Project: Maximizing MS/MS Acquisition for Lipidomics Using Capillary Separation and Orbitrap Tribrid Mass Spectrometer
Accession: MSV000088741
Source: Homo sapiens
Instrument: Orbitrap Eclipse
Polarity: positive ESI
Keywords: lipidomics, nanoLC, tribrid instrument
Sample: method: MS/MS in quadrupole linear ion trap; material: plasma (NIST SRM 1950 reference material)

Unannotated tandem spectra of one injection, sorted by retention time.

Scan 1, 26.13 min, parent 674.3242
184.1630 (6), 311.2900 (29), 314.3091 (100), 364.4200 (4)

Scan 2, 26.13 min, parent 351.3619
54.9670 (7), 56.9920 (32), 69.0230 (11), 71.0311 (100), 81.0760 (20), 85.0720 (16), 95.0380 (39), 97.0350 (15), 99.0930 (6), 101.1071 (25), 102.1231 (6), 109.0900 (35), 111.1180 (6), 137.0770 (10), 197.1651 (7), 201.9721 (18), 294.9730 (7), 333.0771 (7)

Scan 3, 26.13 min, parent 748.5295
86.0280 (4), 146.9610 (6), 183.7760 (4), 184.1100 (100), 185.0421 (26), 186.0470 (17), 187.0480 (5), 287.2810 (5), 288.3230 (7), 364.2640 (10), 385.3221 (33), 624.5240 (8)

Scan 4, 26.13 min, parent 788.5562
86.0360 (6), 184.0470 (100), 184.9991 (27), 186.0170 (15), 605.5471 (5), 729.5040 (9)

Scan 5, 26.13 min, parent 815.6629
86.0571 (7), 146.9550 (6), 184.0791 (100), 632.5950 (13), 756.6100 (23)

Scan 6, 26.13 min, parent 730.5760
184.1530 (100), 185.0680 (8), 427.2500 (15), 428.3011 (21)

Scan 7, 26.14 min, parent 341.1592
54.9050 (10), 56.9621 (16), 58.0411 (5), 66.9971 (5), 68.9970 (5), 71.0350 (8), 72.9510 (100), 80.9390 (7), 83.0190 (4), 85.0290 (9), 91.0171 (89), 95.1060 (11), 97.0790 (5), 99.0881 (89), 109.1251 (4), 285.1451 (6), 325.0320 (31)

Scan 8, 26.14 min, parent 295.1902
56.9351 (7), 72.9940 (21), 91.0141 (22), 225.0660 (100), 227.0081 (17)

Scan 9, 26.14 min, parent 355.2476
56.9380 (18), 70.9330 (4), 73.0200 (75), 85.0660 (5), 90.9960 (67), 97.0630 (4), 147.0410 (4), 249.1780 (16), 267.0540 (4), 268.9750 (15), 284.9740 (100), 303.0280 (5)

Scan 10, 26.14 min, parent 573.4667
81.0900 (33), 83.0760 (31), 94.9680 (66), 102.1130 (35), 109.1430 (29), 121.1400 (34), 137.1300 (49), 159.1461 (31), 177.1680 (100), 184.0520 (64), 202.0181 (62), 203.0560 (25), 461.2800 (28), 499.2640 (30), 506.9720 (56), 517.4720 (32), 526.3401 (31), 555.4710 (91)

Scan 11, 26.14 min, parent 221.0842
56.9910 (7), 73.0061 (23), 75.0650 (10), 91.0321 (24), 92.9700 (12), 120.9110 (4), 148.9711 (100), 208.9520 (14)

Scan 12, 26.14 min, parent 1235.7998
121.0710 (5), 250.2150 (6), 262.2380 (100), 274.2461 (7), 280.1571 (11), 528.4940 (6), 571.0760 (4), 584.5380 (15), 602.5660 (28), 620.3180 (7), 764.3301 (5), 764.6580 (6), 781.4440 (6), 842.9601 (6), 864.1900 (7), 873.2521 (5), 926.7260 (6)

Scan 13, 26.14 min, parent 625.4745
81.0240 (12), 90.9930 (12), 95.0790 (17), 109.1400 (10), 149.0311 (16), 221.0741 (27), 222.1690 (19), 225.0480 (35), 226.0300 (14), 239.0620 (40), 240.0721 (26), 295.1010 (23), 296.0820 (16), 300.1190 (12), 339.2401 (25), 370.1700 (10), 513.3760 (51), 569.4830 (100)

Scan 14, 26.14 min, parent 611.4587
72.9631 (13), 91.0161 (12), 148.9910 (9), 221.1210 (12), 239.1091 (15), 241.1050 (11), 285.0050 (16), 286.0140 (11), 287.0450 (14), 298.9911 (17), 300.0690 (9), 300.9650 (15), 355.1090 (61), 356.1250 (34), 357.1190 (100), 417.0690 (8), 500.3311 (16), 556.3920 (24)

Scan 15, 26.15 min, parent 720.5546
146.9431 (29), 184.0851 (100), 185.0871 (22), 186.0630 (6), 308.2940 (4), 575.5740 (17), 597.5920 (37)

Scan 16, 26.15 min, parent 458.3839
70.9510 (12), 85.0320 (8), 109.0711 (23), 121.1220 (15), 127.1390 (100), 139.1011 (11), 165.0350 (9), 181.0431 (38), 184.9901 (14), 199.1501 (26), 203.1351 (32), 215.1491 (8), 291.1460 (7), 305.0000 (10), 308.9480 (13), 315.1020 (21), 386.9690 (8), 402.4100 (10)

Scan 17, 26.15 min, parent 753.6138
184.0940 (100), 185.0580 (51)

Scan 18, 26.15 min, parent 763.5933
86.0981 (5), 184.0630 (100), 185.0300 (37), 186.0470 (26), 286.2260 (5)

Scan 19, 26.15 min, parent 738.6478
184.1371 (100), 185.0730 (22), 186.0860 (11), 313.2680 (7), 599.5660 (18), 681.5940 (4)

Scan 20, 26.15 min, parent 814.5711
86.1200 (15), 146.9850 (27), 184.0330 (42), 185.1030 (11), 186.1180 (10), 279.2830 (9), 631.5291 (57), 755.5310 (100), 814.5801 (22)

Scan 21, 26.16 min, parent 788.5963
86.1171 (5), 184.0880 (100), 185.0650 (28), 186.0300 (11)

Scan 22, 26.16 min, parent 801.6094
86.0761 (6), 184.0661 (100), 185.0240 (22), 186.1060 (10)

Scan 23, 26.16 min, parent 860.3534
87.0291 (100), 184.0370 (50), 547.0850 (16), 677.5660 (4)

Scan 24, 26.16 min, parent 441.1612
56.9570 (8), 81.0430 (6), 83.0890 (8), 85.0540 (6), 95.0381 (7), 98.9781 (100), 102.0310 (7), 109.0880 (6), 121.0971 (6), 159.0370 (17), 181.0470 (7), 202.2220 (6), 265.2820 (9), 315.2400 (7), 352.0230 (36), 356.9440 (6), 381.2810 (19), 385.3080 (9)

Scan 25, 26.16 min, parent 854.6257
86.0831 (15), 146.8600 (16), 184.1540 (53), 185.0530 (11), 314.3581 (12), 651.5980 (11), 673.5640 (100), 797.5690 (26)

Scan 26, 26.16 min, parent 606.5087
66.9421 (12), 81.1030 (12), 89.0390 (13), 109.0410 (23), 123.0711 (12), 184.0980 (18), 259.1671 (12), 265.2070 (16), 284.9890 (23), 285.3030 (35), 307.2090 (18), 311.1021 (18), 313.2590 (14), 314.3060 (19), 337.4040 (16), 339.2950 (100), 571.5830 (27), 588.5100 (15)

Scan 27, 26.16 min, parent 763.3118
146.9720 (8), 184.0220 (100), 185.0110 (40), 186.0331 (44), 187.0320 (12), 262.2580 (9), 287.3020 (5), 581.5701 (7), 623.4341 (7), 623.7970 (5), 705.4891 (21)

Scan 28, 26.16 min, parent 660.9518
314.3210 (100), 396.6950 (26), 397.8501 (29), 409.9040 (53), 424.9660 (40), 451.6990 (47), 452.0270 (29), 466.7280 (36), 467.0560 (35), 480.7501 (52), 493.7090 (70), 494.6901 (18), 508.7990 (96), 509.2530 (29), 522.9330 (25), 535.9540 (74), 536.9840 (20), 617.7811 (90)

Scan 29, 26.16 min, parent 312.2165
56.9140 (60), 70.9670 (16), 73.0470 (32), 83.0970 (14), 91.0220 (23), 97.0981 (15), 109.0560 (13), 165.0960 (16), 221.0840 (31), 222.1781 (74), 224.8620 (20), 225.1870 (18), 226.0000 (41), 238.7860 (21), 239.2580 (27), 239.9840 (100), 249.1180 (29), 267.0791 (20)

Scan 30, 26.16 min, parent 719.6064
86.1040 (5), 146.9731 (19), 184.0511 (100), 185.0690 (23), 186.0510 (8), 575.5850 (9), 597.4990 (27)

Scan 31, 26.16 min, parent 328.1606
73.0320 (7), 81.0861 (6), 90.9311 (9), 94.9640 (5), 98.9230 (13), 220.9731 (78), 224.9740 (20), 227.1050 (5), 234.0811 (5), 239.1130 (100), 310.1130 (4)

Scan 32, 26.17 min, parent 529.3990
56.9570 (5), 70.9301 (10), 85.0460 (15), 86.1040 (13), 86.8650 (6), 89.0020 (5), 102.1061 (100), 104.1260 (34), 111.0281 (6), 125.0750 (6), 128.9340 (5), 162.9951 (10), 184.0441 (56), 283.2730 (5), 311.2120 (4), 469.3390 (6), 493.2120 (4), 510.2291 (6)

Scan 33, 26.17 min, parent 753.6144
184.0950 (100), 185.0110 (29), 186.0231 (12), 570.6201 (6)

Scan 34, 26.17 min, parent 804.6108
86.0591 (16), 146.9651 (21), 184.0470 (100), 313.2801 (4), 599.5651 (10), 621.5520 (96), 745.5490 (31)

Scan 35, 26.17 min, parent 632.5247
81.0310 (11), 83.0220 (6), 95.1170 (9), 105.0200 (6), 121.1551 (8), 133.1140 (8), 135.1411 (8), 161.1120 (7), 189.0950 (7), 203.1420 (18), 269.2751 (12), 287.2450 (13), 311.2960 (100), 335.3781 (7), 337.2600 (26), 339.4141 (8), 361.3890 (9), 597.5261 (11)

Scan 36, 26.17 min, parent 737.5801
86.0930 (4), 184.1051 (100), 185.0811 (39), 186.0311 (29), 186.9870 (4), 737.5870 (7)

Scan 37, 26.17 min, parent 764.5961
86.0760 (8), 146.9881 (5), 184.0540 (100), 185.0401 (47), 186.0560 (50), 187.0370 (11), 262.2690 (8), 623.6030 (6), 705.5630 (8)

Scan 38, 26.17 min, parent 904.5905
104.1100 (19), 119.1160 (9), 146.9740 (7), 156.8570 (8), 183.8520 (9), 184.1890 (7), 205.7690 (6), 217.1300 (8), 251.8851 (8), 306.1430 (9), 341.0180 (7), 381.2810 (8), 534.3850 (8), 538.9270 (8), 627.6721 (100), 644.5290 (7), 692.9510 (13), 731.8251 (7)

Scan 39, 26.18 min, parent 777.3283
81.1030 (6), 91.0240 (6), 95.1070 (9), 121.0591 (6), 147.0280 (15), 184.0081 (37), 185.0660 (6), 300.3401 (100), 387.3600 (58), 388.3030 (72), 390.3420 (20), 391.2750 (18), 572.6120 (9), 593.5861 (6), 594.5850 (16), 636.5850 (7), 718.6510 (12), 760.2830 (18)

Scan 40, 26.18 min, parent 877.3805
147.0601 (41), 162.9791 (29), 184.0970 (72), 299.9790 (18), 303.1850 (21), 310.2400 (21), 356.3611 (18), 390.2731 (18), 532.3180 (18), 547.0360 (100), 547.4700 (21), 620.4811 (17), 694.5310 (88), 694.9220 (43), 710.3370 (15), 818.1000 (37), 818.5740 (40), 842.7370 (14)

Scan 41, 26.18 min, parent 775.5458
86.0661 (21), 146.9270 (57), 184.0661 (28), 185.1100 (9), 186.0500 (5), 474.3780 (5), 570.5820 (51), 592.5820 (100), 716.6260 (54)

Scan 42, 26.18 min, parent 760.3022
183.1730 (13), 183.8590 (100), 300.3110 (11), 496.4170 (7)

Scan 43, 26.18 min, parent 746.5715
86.0590 (6), 146.9371 (5), 184.0461 (100), 185.1210 (18), 186.0960 (13), 287.2080 (4), 364.1890 (10), 385.3170 (28), 535.2480 (4), 624.5651 (9)

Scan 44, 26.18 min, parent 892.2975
73.0040 (11), 85.9830 (6), 133.0560 (6), 184.0401 (12), 224.8441 (7), 225.2521 (8), 284.8350 (19), 285.1640 (11), 298.9780 (48), 305.7970 (6), 355.0760 (100), 358.7300 (10), 359.0720 (32), 371.1190 (8), 415.0590 (15), 429.1060 (12), 576.1620 (9), 709.5920 (7)

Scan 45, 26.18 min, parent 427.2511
56.9610 (14), 71.0090 (20), 71.9810 (4), 81.0540 (4), 97.1050 (4), 121.0390 (12), 122.1020 (8), 139.0940 (35), 140.0961 (18), 157.0580 (4), 185.0390 (31), 186.1380 (18), 203.1400 (100), 204.1210 (68)

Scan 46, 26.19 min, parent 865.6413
86.0940 (12), 147.0530 (6), 184.0141 (100), 185.0861 (18), 186.1640 (14), 243.7900 (7), 478.2361 (8), 479.2700 (12), 499.2960 (6), 504.5910 (7), 505.2590 (7), 505.5910 (13), 506.5000 (10), 555.1910 (21), 597.5300 (9), 605.6631 (8), 721.3881 (13), 819.6000 (7)

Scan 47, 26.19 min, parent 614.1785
73.0290 (16), 91.0920 (7), 221.0961 (10), 223.0571 (13), 239.1160 (9), 241.0630 (23), 285.0330 (12), 286.9850 (24), 299.1480 (12), 301.1420 (18), 303.0200 (7), 355.0721 (28), 356.0670 (36), 357.0180 (100), 357.9951 (43), 359.1240 (83), 381.8910 (11), 507.7851 (7)

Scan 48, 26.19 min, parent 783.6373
147.0661 (11), 184.1010 (100), 184.9431 (19), 578.6411 (7), 600.5961 (15), 724.5450 (10)

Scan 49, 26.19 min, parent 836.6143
86.1070 (7), 184.0311 (100), 185.0520 (26), 186.0410 (10)

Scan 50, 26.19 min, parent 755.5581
86.1070 (5), 184.0811 (100), 185.0760 (28), 186.1100 (12), 570.6080 (7)

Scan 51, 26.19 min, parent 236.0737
57.0401 (40), 58.0590 (13), 58.9941 (7), 76.9961 (13), 95.0321 (49), 104.0860 (9), 105.0560 (8), 140.9940 (50), 159.0480 (4), 171.0840 (4), 180.0410 (27), 218.2431 (5), 219.0410 (100)

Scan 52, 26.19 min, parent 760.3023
88.0480 (25), 126.1360 (12), 184.0330 (100), 301.2491 (7), 497.3881 (5)

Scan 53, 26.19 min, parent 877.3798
85.9920 (16), 87.0460 (100), 146.8351 (24), 184.0041 (98), 250.9350 (14), 270.0580 (18), 312.1020 (20), 427.3960 (14), 488.3241 (26), 505.2570 (17), 531.2000 (15), 605.4850 (15), 608.4190 (11), 694.5980 (26), 695.6930 (24), 696.1620 (17), 697.5110 (12), 818.4921 (14)

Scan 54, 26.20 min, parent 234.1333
54.9310 (10), 56.9420 (10), 58.9410 (5), 70.9880 (7), 82.9490 (17), 85.0771 (5), 89.0830 (6), 101.0220 (11), 111.0450 (47), 128.9110 (11), 147.0760 (4), 155.0220 (68), 173.0240 (65), 199.0350 (8), 216.1250 (5), 217.0610 (100)

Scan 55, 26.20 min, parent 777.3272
81.0280 (7), 83.0641 (5), 86.0040 (8), 95.0130 (7), 184.0610 (90), 300.2350 (66), 301.3221 (100), 387.2371 (20), 388.2480 (32), 389.3590 (29), 391.2410 (9), 470.8870 (6), 512.8170 (5), 595.5350 (22), 637.4590 (7), 719.5070 (18), 761.2711 (27), 761.6450 (7)

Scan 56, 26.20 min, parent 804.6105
86.0930 (16), 146.9130 (23), 184.0981 (100), 185.0820 (11), 600.5520 (11), 621.5520 (16), 622.5840 (83), 623.1061 (4), 746.4581 (24)

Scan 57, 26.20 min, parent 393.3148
57.0020 (100), 71.0520 (7), 148.9980 (12), 149.9361 (12), 151.0031 (9), 168.9560 (4), 225.1261 (13), 281.0650 (11), 378.3210 (62)

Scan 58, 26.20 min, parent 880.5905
83.0491 (26), 184.0760 (100), 227.0790 (20), 303.9510 (49), 305.7150 (22), 306.1650 (33), 311.3100 (75), 329.8200 (23), 353.3121 (20), 478.3320 (58), 479.0720 (31), 504.4510 (33), 577.5001 (42), 577.9200 (28), 603.6500 (46), 624.3130 (21), 680.7140 (23), 833.1310 (20)

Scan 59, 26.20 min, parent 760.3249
99.8950 (5), 183.0470 (10), 183.8220 (100), 300.1650 (9), 478.4030 (4), 496.4240 (9), 504.4080 (4), 577.6420 (4)

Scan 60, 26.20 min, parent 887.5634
104.0400 (7), 105.0931 (6), 155.1031 (10), 184.0260 (100), 185.0500 (16), 341.2331 (13), 478.4531 (7), 496.3441 (7), 497.4361 (9), 502.0941 (7), 528.3070 (9), 528.7571 (9), 563.2490 (12), 573.0500 (7), 604.6440 (6), 627.5541 (39), 833.8420 (7), 842.6080 (8)

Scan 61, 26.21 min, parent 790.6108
71.0311 (4), 146.9091 (33), 184.0580 (100), 184.9270 (21), 186.0871 (16), 262.3030 (27), 264.2840 (8), 279.3040 (8), 585.5670 (9), 607.4941 (34), 731.5390 (81)

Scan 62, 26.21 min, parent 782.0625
86.0890 (11), 146.9091 (15), 184.0690 (100), 185.0540 (13), 578.5720 (11), 599.5830 (5), 600.5790 (20), 724.5850 (12)

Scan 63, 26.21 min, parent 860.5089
87.1121 (100), 184.0280 (17), 267.9951 (6), 283.9940 (6), 547.0610 (14)

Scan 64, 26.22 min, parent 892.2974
73.0750 (41), 167.0971 (33), 183.9600 (97), 259.1710 (22), 270.9780 (17), 280.9371 (27), 285.1090 (29), 301.0270 (17), 355.0820 (100), 355.9900 (36), 357.0270 (27), 357.3590 (16), 359.0131 (29), 360.0601 (25), 360.7790 (20), 478.5690 (20), 550.3051 (19), 711.6110 (17)

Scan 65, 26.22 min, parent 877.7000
85.9991 (21), 87.0910 (45), 104.0241 (12), 146.8950 (24), 184.0930 (71), 252.0361 (11), 268.0410 (13), 269.0081 (10), 300.9120 (19), 390.3040 (13), 473.3600 (11), 511.3290 (11), 518.8921 (14), 541.2730 (13), 547.0660 (17), 672.5460 (10), 694.5881 (100), 818.7330 (36)

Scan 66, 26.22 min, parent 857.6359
86.0320 (10), 104.1140 (4), 146.8951 (10), 184.0800 (100), 185.1301 (30), 186.1110 (15), 306.0810 (12), 652.4590 (8), 673.5500 (7), 674.5670 (48), 798.3490 (5)

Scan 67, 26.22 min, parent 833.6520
86.0660 (12), 147.0050 (5), 184.0161 (100), 185.0740 (9), 650.5521 (15)

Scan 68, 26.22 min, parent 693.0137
355.7491 (16), 384.9380 (51), 425.8271 (51), 426.9120 (24), 440.7140 (19), 441.9091 (23), 467.8090 (54), 468.6891 (21), 509.6890 (24), 510.0110 (66), 511.0381 (34), 524.8950 (55), 542.8071 (18), 550.9301 (20), 551.9111 (100), 583.9951 (24), 633.8250 (47), 634.1580 (62)

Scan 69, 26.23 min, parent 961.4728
90.8980 (21), 97.0740 (10), 102.1220 (21), 121.0491 (36), 125.0880 (24), 147.0950 (36), 149.0850 (13), 164.8890 (10), 165.8720 (11), 167.0520 (91), 167.9190 (14), 184.8960 (8), 187.0410 (63), 284.1690 (7), 314.3540 (55), 315.3890 (100), 577.7070 (12), 755.9420 (8)

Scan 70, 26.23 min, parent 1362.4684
490.8100 (29), 520.7761 (25), 544.7870 (25), 546.8530 (41), 549.6900 (25), 573.8950 (83), 574.8311 (51), 575.4191 (27), 577.6210 (25), 590.1281 (30), 616.7640 (81), 617.1830 (35), 634.6910 (26), 648.7250 (57), 698.0490 (39), 698.9530 (100), 726.8580 (73), 786.0820 (43)

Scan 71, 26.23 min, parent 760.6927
86.9070 (18), 99.0360 (6), 106.9190 (4), 128.0870 (5), 183.8210 (100), 478.3741 (8), 496.4170 (17), 504.3730 (8), 577.6350 (8)

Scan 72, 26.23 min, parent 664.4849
184.0010 (10), 439.2180 (5), 440.2390 (5), 495.3670 (15), 496.3250 (51), 535.3980 (58), 551.1541 (15), 551.4860 (7), 552.3621 (100), 591.4930 (46), 608.4921 (58), 647.5291 (31)

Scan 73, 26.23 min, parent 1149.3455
86.0470 (45), 104.1100 (16), 163.0140 (22), 239.2980 (16), 308.0380 (24), 320.9820 (20), 478.3490 (26), 480.2450 (22), 503.9431 (20), 504.3970 (100), 505.4150 (25), 606.1680 (18), 638.2090 (17), 641.3220 (15), 725.9730 (18), 741.7560 (34), 782.5960 (18), 1023.4860 (26)

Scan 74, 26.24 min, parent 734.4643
86.9940 (24), 183.8940 (100), 478.3620 (10), 496.3930 (13), 551.5731 (5)
